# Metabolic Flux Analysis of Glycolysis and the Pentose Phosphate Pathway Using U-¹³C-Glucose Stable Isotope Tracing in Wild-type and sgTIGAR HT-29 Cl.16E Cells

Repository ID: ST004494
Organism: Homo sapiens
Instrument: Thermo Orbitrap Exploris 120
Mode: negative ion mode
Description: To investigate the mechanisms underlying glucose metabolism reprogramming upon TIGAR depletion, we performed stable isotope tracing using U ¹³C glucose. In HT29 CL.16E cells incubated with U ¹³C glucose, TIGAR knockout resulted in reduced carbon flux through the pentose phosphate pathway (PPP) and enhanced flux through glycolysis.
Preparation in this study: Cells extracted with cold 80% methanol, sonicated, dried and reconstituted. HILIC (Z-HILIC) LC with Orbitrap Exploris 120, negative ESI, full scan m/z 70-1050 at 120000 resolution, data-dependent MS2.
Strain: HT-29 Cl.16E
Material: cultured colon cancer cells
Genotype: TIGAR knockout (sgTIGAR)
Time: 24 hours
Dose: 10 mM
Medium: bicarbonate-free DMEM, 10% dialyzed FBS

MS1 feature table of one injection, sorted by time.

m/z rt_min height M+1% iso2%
297.1344 0.54 7.6e5 16 -
835.5347 0.54 7.4e5 70 31
628.3623 0.54 6.7e5 27 -
492.3461 0.54 6.3e5 26 -
626.3463 0.54 5.9e5 37 -
566.3836 0.54 5.4e5 - -
538.3516 0.54 5.1e5 38 -
852.5855 0.54 4.7e5 49 -
335.1477 0.54 4.7e5 - -
758.4979 0.54 4.3e5 - -
761.5096 0.54 4.2e5 - -
531.2835 0.54 4.2e5 - -
864.5591 0.54 4.1e5 51 58
759.5013 0.54 3.6e5 - -
504.2734 0.54 3.4e5 - -
854.5969 0.54 3.2e5 44 37
215.1653 0.54 3.1e5 - -
583.3362 0.54 2.8e5 - -
763.5242 0.54 2.8e5 - -
810.5123 0.54 2.7e5 38 -
848.5723 0.54 2.3e5 51 -
256.1918 0.54 2.2e5 - -
733.4860 0.54 2.1e5 - -
880.6139 0.54 2.1e5 52 66
861.5511 0.54 2.0e5 65 -
345.1553 0.54 2.0e5 - -
822.5511 0.54 2.0e5 - -
662.3655 0.54 2.0e5 - -
583.3711 0.55 1.9e6 28 17
582.3790 0.55 1.6e6 - -
464.3147 0.55 1.2e6 19 -
557.3566 0.55 1.1e6 27 -
571.4043 0.55 1.1e6 36 79
569.3981 0.55 6.9e5 - -
540.3673 0.55 6.6e5 28 -
570.4008 0.55 6.1e5 - -
602.3465 0.55 6.0e5 37 -
506.3251 0.55 5.6e5 34 -
163.0612 0.55 5.2e5 - -
401.0877 0.55 4.9e5 - -
